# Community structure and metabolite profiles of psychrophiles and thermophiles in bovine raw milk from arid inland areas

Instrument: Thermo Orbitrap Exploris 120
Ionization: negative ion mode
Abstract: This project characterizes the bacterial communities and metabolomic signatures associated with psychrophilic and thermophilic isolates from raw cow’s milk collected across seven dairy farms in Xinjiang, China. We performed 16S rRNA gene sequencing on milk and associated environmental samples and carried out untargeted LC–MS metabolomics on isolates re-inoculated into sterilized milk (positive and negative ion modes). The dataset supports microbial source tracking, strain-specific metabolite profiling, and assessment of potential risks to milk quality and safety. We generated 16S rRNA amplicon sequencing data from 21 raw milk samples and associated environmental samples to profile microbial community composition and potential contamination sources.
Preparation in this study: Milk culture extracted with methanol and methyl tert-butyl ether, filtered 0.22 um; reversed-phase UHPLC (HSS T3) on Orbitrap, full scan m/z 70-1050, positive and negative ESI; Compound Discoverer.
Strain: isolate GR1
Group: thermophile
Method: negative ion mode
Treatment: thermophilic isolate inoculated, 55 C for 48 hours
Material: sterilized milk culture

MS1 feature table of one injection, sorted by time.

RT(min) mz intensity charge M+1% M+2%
0.75 201.8025 5.4e4 - - -
0.75 279.9610 5.1e4 - - -
0.75 187.0424 4.9e4 - - -
0.75 112.9554 4.4e4 - - -
0.75 315.9271 4.1e4 - - -
0.75 863.2460 1.4e5 1 39 46
0.75 192.8569 5.6e4 - - -
0.75 160.9763 4.5e4 - - -
0.75 339.9277 4.1e4 - - -
0.75 260.8990 2.9e4 - - -
0.76 343.8863 9.9e4 - - -
0.76 345.8836 8.1e4 1 26 -
0.76 347.9260 5.4e4 - - -
0.76 219.8757 4.6e4 - - -
0.76 786.7246 3.4e4 - - -
0.76 354.9571 3.0e4 - - -
0.76 585.0871 2.9e4 - - -
0.76 150.8899 2.8e4 - - -
0.76 270.7972 2.3e4 - - -
0.76 280.8673 2.1e4 - - -
0.76 925.2418 1.6e4 - - -
0.77 249.8924 1.4e5 - - -
0.77 217.8786 1.3e5 - - -
0.77 198.9040 9.1e4 - - -
0.77 240.9026 8.1e4 - - -
0.77 760.2403 6.9e4 - - -
0.77 702.2197 6.6e4 2 59 -
0.77 800.2330 5.6e4 1 42 -
0.77 621.1899 5.5e4 2 49 -
0.77 197.9064 5.3e4 - - -
0.77 110.9755 4.7e4 - - -
0.77 178.8445 4.2e4 - - -
0.77 653.1909 4.1e4 - - -
0.77 171.8855 3.9e4 - - -
0.77 180.8425 3.7e4 - - -
0.77 115.9210 2.8e4 - - -
0.77 813.1895 2.7e4 - - -
0.77 232.0104 2.0e4 - - -
0.77 259.8165 1.7e4 - - -
0.77 241.0472 1.3e5 - - -
0.77 651.1373 7.3e4 - - -
0.77 423.0334 6.5e4 - - -
0.77 304.0429 5.6e4 - - -
0.77 421.0355 4.6e4 - - -
0.77 989.3223 3.6e4 - - -
0.77 437.0975 3.2e4 - - -
0.77 601.1342 2.7e4 - - -
0.77 783.1520 2.4e4 - - -
0.77 112.0520 1.7e4 - - -
0.77 151.0404 1.7e4 - - -
0.78 491.1377 1.8e5 1 18 -
0.78 455.0716 1.0e5 - - -
0.78 483.1032 9.0e4 - - -
0.78 783.2431 8.6e4 2 64 -
0.78 621.0994 5.8e4 1 34 -
0.78 679.2133 4.1e4 2 59 -
0.78 162.9141 3.9e4 - - -
0.78 598.1872 3.2e4 - - -
0.78 624.1174 2.8e4 - - -
0.78 193.0358 1.8e4 - - -
0.78 159.9195 1.8e4 - - -
0.78 701.1931 1.4e5 - - -
0.78 615.1465 9.4e4 - - -
0.78 508.0799 4.7e4 - - -
0.78 827.2684 4.5e4 1 43 -
0.78 439.0762 4.3e4 - - -
0.78 760.7414 3.1e4 - - -
0.79 881.2567 1.5e5 1 39 38
0.79 873.2747 1.3e5 1 39 -
0.79 190.8597 6.7e4 - - -
0.79 703.1889 5.3e4 - - -
0.79 908.2760 5.0e4 1 52 -
0.79 462.0647 4.5e4 - - -
0.79 198.9084 4.2e4 - - -
0.79 665.2159 3.8e4 - - -
0.79 636.2011 3.0e4 - - -
0.79 191.8582 2.5e4 - - -
0.79 806.2358 2.0e4 - - -
0.79 569.1671 1.8e4 - - -
0.79 101.0273 1.6e4 - - -
0.79 477.0120 2.3e5 1 29 39
0.79 474.1477 1.4e5 1 21 -
0.79 126.9048 8.6e4 - - -
0.79 381.0882 4.7e4 - - -
0.79 795.2097 4.3e4 - - -
0.79 432.1081 3.7e4 - - -
0.79 435.0446 2.6e4 - - -
0.79 158.9938 1.6e4 - - -
0.80 503.1625 1.4e5 - - -
0.80 425.0716 5.8e4 - - -
0.80 464.1183 5.6e4 - - -
0.80 113.0247 4.9e4 - - -
0.80 593.1583 2.5e4 - - -
0.80 427.0687 2.0e4 - - -
0.80 437.0422 1.8e4 - - -
0.80 903.2714 4.0e4 - - -
0.80 119.0353 3.4e4 - - -
0.80 479.1086 3.4e4 - - -
0.80 428.1417 2.5e4 - - -
0.80 534.0636 2.1e4 - - -
0.80 379.0706 1.7e4 - - -
0.80 110.9760 1.8e5 - - -
0.80 312.0944 7.8e4 - - -
0.80 513.1139 5.2e4 - - -
0.80 781.2013 4.7e4 - - -
0.80 482.0832 3.7e4 - - -
0.80 631.0757 3.5e4 - - -
0.80 516.1938 3.4e4 - - -
0.80 378.0737 2.8e4 - - -
0.80 405.1267 2.4e4 - - -
0.80 471.0673 2.4e4 - - -
0.80 340.7964 2.3e4 - - -
0.80 126.0312 1.9e4 - - -
0.80 481.0609 1.7e4 - - -
0.80 263.0778 1.6e4 - - -
0.80 152.0356 1.4e4 - - -
0.81 174.0775 1.1e5 - - -
0.81 266.0888 9.8e4 - - -
0.81 179.0565 9.6e4 - - -
0.81 845.2799 6.3e4 1 30 -
0.81 439.0869 5.7e4 - - -
0.81 226.8308 5.3e4 - - -
0.81 488.1631 5.0e4 - - -
0.81 445.1321 4.1e4 - - -
0.81 891.2828 3.5e4 - - -
0.81 191.9466 2.9e4 - - -
0.81 244.0677 2.4e4 - - -
0.81 504.1662 2.4e4 - - -
0.81 394.0009 5.3e4 - - -
0.81 143.9160 4.4e4 - - -
0.81 347.9954 4.0e4 - - -
0.81 181.0721 3.8e4 - - -
0.81 787.1915 3.6e4 - - -
0.81 390.1056 2.9e4 - - -
0.81 374.0946 2.6e4 - - -
0.81 390.9147 2.6e4 - - -
0.81 385.0998 2.5e4 - - -
0.81 239.0779 2.5e4 - - -
0.81 531.1567 2.1e4 - - -
0.81 253.0933 2.0e4 - - -
0.82 537.0233 1.9e5 1 31 13
0.82 318.0587 1.9e5 1 12 -
0.82 441.0350 1.8e5 1 29 10
0.82 527.1300 1.7e5 1 24 -
0.82 158.0826 1.2e5 - - -
0.82 185.0129 9.9e4 - - -
0.82 272.9714 8.5e4 - - -
0.82 242.0523 8.2e4 - - -
0.82 543.1580 7.4e4 - - -
0.82 457.0511 7.4e4 - - -
0.82 517.0732 6.5e4 - - -
0.82 495.1034 6.5e4 - - -
0.82 533.1737 6.2e4 - - -
0.82 885.2740 6.0e4 - - -
0.82 745.2282 5.5e4 - - -
0.82 382.9753 4.8e4 - - -
0.82 273.0291 4.7e4 - - -
0.82 529.1782 4.1e4 - - -
0.82 258.0081 4.0e4 - - -
0.82 158.9596 3.0e4 - - -
0.82 505.1532 2.9e4 - - -
0.82 402.0901 2.5e4 - - -
0.82 234.8726 2.5e4 - - -
0.82 273.8917 2.5e4 - - -
0.82 118.9272 2.1e4 - - -
0.82 171.0667 2.1e4 - - -
0.82 304.0622 2.0e4 - - -
0.82 384.0253 1.9e4 - - -
0.82 217.0487 1.5e4 - - -
0.82 215.0332 8.3e4 - - -
0.82 235.9541 6.6e4 - - -
0.82 192.9118 5.9e4 - - -
0.82 302.0654 5.4e4 - - -
0.82 500.2000 5.4e4 - - -
0.82 354.9879 5.0e4 - - -
0.82 797.2190 4.2e4 - - -
0.82 240.8713 4.0e4 - - -
0.82 751.2093 3.5e4 - - -
0.82 299.0991 3.4e4 - - -
0.82 429.1161 3.1e4 - - -
0.82 472.0935 3.1e4 - - -
0.82 278.9818 2.9e4 - - -
0.82 217.0302 2.7e4 - - -
0.82 237.8717 2.6e4 - - -
0.82 243.0185 2.6e4 - - -
0.82 487.1674 2.5e4 - - -
0.82 242.8734 1.8e4 - - -
0.82 152.9867 1.7e4 - - -
0.82 158.9939 1.4e4 - - -
0.83 101.0247 1.7e5 - - -
0.83 174.0492 1.3e5 - - -
0.83 597.1798 8.4e4 - - -
0.83 418.1214 6.8e4 - - -
0.83 445.0739 6.1e4 - - -
0.83 168.0341 3.8e4 - - -
0.83 347.0115 3.6e4 - - -
0.83 238.8706 2.8e4 - - -
0.83 353.1094 2.7e4 - - -
0.83 617.1567 2.5e4 - - -
0.83 447.0711 2.5e4 - - -
